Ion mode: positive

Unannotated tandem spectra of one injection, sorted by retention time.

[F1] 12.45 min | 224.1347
149.024 999
165.054 800
93.069 770
91.055 759
121.064 668
91.064 243
119.050 243
94.072 204
95.050 171
154.966 171
91.067 163
163.036 144
77.039 138
177.061 132
136.045 113
106.044 105
122.065 105
116.976 102
208.113 102
216.909 94
131.973 88
197.153 88
104.049 86
163.071 86
177.966 86
134.898 83
149.965 80
141.062 75

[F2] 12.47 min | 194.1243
135.044 999
107.049 433
105.070 207
135.070 141
136.046 127
105.082 96
172.987 90
107.064 83
94.901 80
133.066 78
134.068 63
143.973 60
140.038 52
192.147 52
192.001 50
120.956 49
79.051 47
155.985 47
133.971 46
176.074 46
89.050 44
108.911 44
131.952 43
78.042 40
103.051 40
163.122 40
190.988 40
122.057 38

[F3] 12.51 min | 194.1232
135.044 999
107.050 374
105.070 353
133.066 326
192.137 270
109.028 155
103.055 140
165.019 132
136.048 116
106.075 103
107.009 99
89.038 87
134.066 85
119.952 76
106.088 70
177.095 68
146.980 66
135.010 64
171.066 64
122.038 62
77.046 60
135.079 60
137.033 60
140.953 60
150.091 60
188.927 60
108.057 54
109.050 52

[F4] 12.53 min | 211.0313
193.012 999
113.075 283
151.040 283
193.041 283
187.958 262
134.067 227
202.969 220
168.078 198
139.042 184
201.017 170
132.960 142
106.075 135
198.930 135
190.939 120
204.783 120
194.125 78
189.002 71

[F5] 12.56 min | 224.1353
93.070 999
165.053 966
91.056 759
121.065 674
77.038 352
116.973 247
166.060 196
216.980 187
119.047 184
92.058 162
178.125 156
165.077 123
177.966 114
195.975 111
157.934 105
163.048 105
109.065 102
114.965 102
203.897 102
91.076 99
107.064 99
98.099 96
155.982 96
167.060 96
109.029 93
179.128 93
132.967 90
89.036 87

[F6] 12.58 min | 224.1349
165.055 999
91.055 996
93.069 899
121.065 324
155.975 231
94.079 222
119.051 209
81.031 183
133.974 157
163.042 157
173.000 148
163.054 145
93.086 129
143.114 125
179.001 122
115.063 119
79.057 116
162.084 106
202.080 106
209.088 106
167.024 103
200.987 103
120.054 100
121.091 100
165.081 100
122.068 96
178.113 96
104.949 93

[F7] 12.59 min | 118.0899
118.088 999
114.044 85
111.019 59
108.096 21
72.098 14

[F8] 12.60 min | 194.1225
135.044 999
107.048 562
105.067 162
107.064 147
135.063 147
91.052 123
105.074 104
135.066 104
133.063 96
164.986 93
108.052 88
79.055 87
116.034 60
109.031 49
134.090 49
187.975 49
97.005 47
103.056 47
136.047 47
177.087 47
89.039 46
138.060 46
171.950 44
192.145 43
136.004 41
141.954 41
110.917 39
102.947 36

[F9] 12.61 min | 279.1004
219.058 999
201.044 494
149.023 458
176.984 356
177.982 247
154.072 225
215.902 196
133.019 185
252.931 182
234.919 178
220.927 145
254.025 142
215.038 134
208.047 131
132.035 127
97.122 123
160.959 120
198.016 120
223.021 120
269.916 120
149.033 116
181.005 116
217.124 116
263.901 116
103.948 109
238.920 109
149.897 105
149.991 105

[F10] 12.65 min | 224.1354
165.053 999
91.054 784
93.070 464
121.064 193
200.969 137
219.875 130
132.956 123
166.059 121
116.976 114
165.091 114
119.049 103
81.037 78
149.023 78
102.045 74
133.975 74
214.071 74
148.961 72
170.041 72
191.015 72
145.007 69
183.075 69
199.949 69
102.036 67
114.953 67
79.054 65
97.007 65
95.046 63
177.952 63

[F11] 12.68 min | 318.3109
300.293 999
282.281 969
282.300 406
301.286 276
81.069 239
278.905 216
199.927 164
253.267 145
212.946 138
300.274 138
223.092 134
230.882 134
134.978 130
300.204 127
238.256 123
269.966 123
165.109 119
290.948 119
293.988 119
136.072 116
221.121 116
82.064 112
228.930 112
236.868 112
250.907 112
264.314 112
275.904 112
302.290 112

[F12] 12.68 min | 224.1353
165.055 999
91.054 244
121.066 187
93.069 150
122.068 148
163.081 96
155.978 87
177.957 85
136.049 83
103.053 82
119.051 55
120.067 55
91.067 54
102.950 54
123.077 52
167.119 50
150.104 49
125.983 47
156.983 47
96.052 44
149.031 44
152.030 44
92.072 42
101.943 41
183.977 41
209.974 41
181.973 39
150.954 38

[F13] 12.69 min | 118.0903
118.087 999
92.948 76
112.965 60
115.052 60
77.935 45
96.983 22

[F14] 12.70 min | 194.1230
135.042 999
107.050 701
105.069 398
108.052 161
134.064 143
133.064 112
105.083 87
106.070 87
149.965 84
139.067 82
192.134 82
135.947 79
103.056 76
136.054 66
172.976 66
192.145 66
77.039 64
91.051 64
165.083 64
167.078 64
105.045 61
119.950 61
134.083 61
189.976 61
133.048 56
140.951 56
167.969 56
136.174 54

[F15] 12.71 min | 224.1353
165.054 999
93.070 693
121.065 480
91.053 451
155.975 234
166.052 162
177.953 151
119.053 147
166.061 123
178.125 123
93.084 121
200.974 121
95.047 108
164.050 77
121.047 72
150.975 72
78.043 70
132.981 70
116.981 68
102.048 66
164.074 62
198.950 62
90.041 60
94.075 60
119.070 60
165.083 60
193.126 60
97.075 57

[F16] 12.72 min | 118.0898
118.087 999
107.950 76
106.029 62
111.986 52
87.980 38
102.979 26

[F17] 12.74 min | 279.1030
149.023 999
219.055 406
176.980 311
171.036 290
202.999 278
219.066 278
183.035 245
228.940 240
227.893 207
191.077 170
118.943 149
209.080 149
250.207 149
120.960 145
133.016 141
234.938 141
135.961 137
84.985 133
157.023 133
173.082 133
232.019 129
95.005 124
123.080 124
194.947 124
243.100 124
99.946 120
101.941 120
199.250 120

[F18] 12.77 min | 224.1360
165.054 999
93.068 599
91.055 384
121.064 307
119.053 245
224.139 193
120.046 173
92.049 141
103.054 88
200.971 86
120.057 80
110.060 70
191.009 66
167.085 63
84.044 61
142.955 61
121.052 59
155.993 59
201.973 59
94.042 57
165.075 57
207.969 55
94.064 54
94.073 54
132.979 54
201.925 54
202.945 54
108.047 52

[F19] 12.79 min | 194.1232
135.046 999
105.070 491
107.050 419
192.151 184
135.064 148
108.050 98
133.069 98
136.051 98
77.039 95
136.957 92
149.065 92
84.940 89
118.938 89
142.979 89
157.992 89
165.018 89
176.072 89
79.054 84
81.034 84
153.935 75
90.041 73
188.920 73
190.929 70
93.032 67
169.959 67
125.003 64
153.981 64
125.955 61

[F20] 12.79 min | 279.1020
149.024 999
219.061 813
201.053 578
153.960 416
176.989 403
95.002 355
191.001 349
197.010 337
177.986 319
251.924 307
178.048 259
131.977 241
129.067 229
209.976 217
197.999 205
171.036 199
204.881 199
238.199 199
136.956 193
181.162 193
234.919 193
236.939 193
120.081 187
153.946 187
158.975 187
190.899 187
231.180 187
232.988 187

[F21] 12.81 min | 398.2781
300.289 999
301.301 243
282.283 160
353.835 152
301.284 117
302.970 104
358.954 96
207.874 94
265.249 94
135.963 89
207.129 86
214.029 86
351.878 86
167.145 84
347.889 84
348.257 84
299.814 81
356.903 81
357.812 81
376.870 81
115.965 79
258.867 79
335.341 79
95.088 76
184.070 76
256.055 76
320.889 76
329.097 76

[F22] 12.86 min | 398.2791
300.290 999
301.294 235
300.311 201
282.279 173
260.923 78
258.888 62
330.910 61
376.845 61
300.341 60
381.256 59
117.956 57
265.247 48
336.124 48
300.178 47
310.844 47
254.886 45
312.942 45
293.156 44
376.908 42
268.840 40
361.039 40
270.852 39
347.855 39
130.976 38
134.960 38
162.972 38
240.017 38
265.268 38

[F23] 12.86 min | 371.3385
268.264 999
269.261 167
269.273 138
268.327 49
354.317 41
268.306 37
235.914 35

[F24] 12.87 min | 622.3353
493.275 999
149.136 888
316.234 698
407.260 603
256.952 587
528.208 587
245.162 571
258.904 571
186.003 555
493.841 555
334.064 539
438.896 539
349.945 523
475.840 523
104.120 507
202.015 507
388.268 507
156.043 492
167.032 492
185.106 492
233.060 492
415.781 492
553.068 492
556.808 492
601.636 492
199.174 476
235.055 476
257.148 476

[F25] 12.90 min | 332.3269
286.892 999
288.880 834
226.889 823
284.884 812
314.305 702
308.899 691
279.235 637
315.303 571
296.321 538
217.888 516
314.288 461
234.108 428
248.001 428
250.953 406
266.285 406
286.921 406
266.951 384
254.150 373
304.978 373
84.961 362
194.943 362
291.928 351
305.875 351
246.905 340
258.936 340
268.301 340
270.978 340
272.166 340

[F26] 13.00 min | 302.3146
284.297 999
266.284 214
113.060 192
251.904 132
91.052 122
285.301 122
284.326 115
254.282 98
267.276 94
159.077 91
257.888 89
260.117 89
292.954 89
237.066 84
248.901 84
249.937 84
177.997 82
95.084 79
142.990 77
187.968 77
212.247 77
228.937 77
254.265 77
254.296 77
259.920 77
277.901 74
287.909 74
83.089 72

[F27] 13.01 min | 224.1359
165.055 999
93.070 666
91.053 478
121.063 316
103.053 191
121.071 191
177.952 182
166.058 174
132.969 168
119.048 159
91.061 156
165.072 156
91.073 107
146.063 104
77.052 101
148.969 101
84.957 98
154.021 98
157.008 96
136.051 90
116.974 87
161.126 87
178.121 87
81.033 84
93.088 84
101.037 84
143.971 81
156.979 81

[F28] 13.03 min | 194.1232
135.045 999
133.065 331
107.048 223
105.069 185
134.071 117
133.076 111
136.050 85
81.037 57
124.042 56
108.050 54
166.985 54
79.054 52
107.061 52
174.000 52
89.036 50
103.052 50
177.083 50
91.057 49
174.975 49
169.951 45
176.104 45
142.080 42
153.935 42
137.022 40
189.963 40
106.995 38
192.134 38
138.070 35

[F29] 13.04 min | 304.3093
91.055 999
212.240 530
92.057 227
113.058 159
237.894 138
246.109 128
284.292 120
213.238 117
222.907 115
284.303 112
193.016 96
193.036 96
253.874 96
278.893 96
140.894 94
150.958 94
152.951 89
226.890 86
194.950 83
240.157 83
249.189 83
282.905 83
288.946 83
191.020 81
201.165 81
302.306 81
194.928 78
209.879 78

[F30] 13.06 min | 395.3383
351.832 999
367.200 834
310.849 811
329.883 752
332.285 658
133.098 623
115.090 611
331.824 564
84.955 529
202.894 505
109.098 482
71.944 447
150.958 447
253.942 435
290.126 435
109.061 423
369.197 423
155.002 411
347.929 411
379.099 411
375.860 399
207.030 388
230.924 388
332.971 376
172.003 364
207.006 364
222.962 364
236.981 364
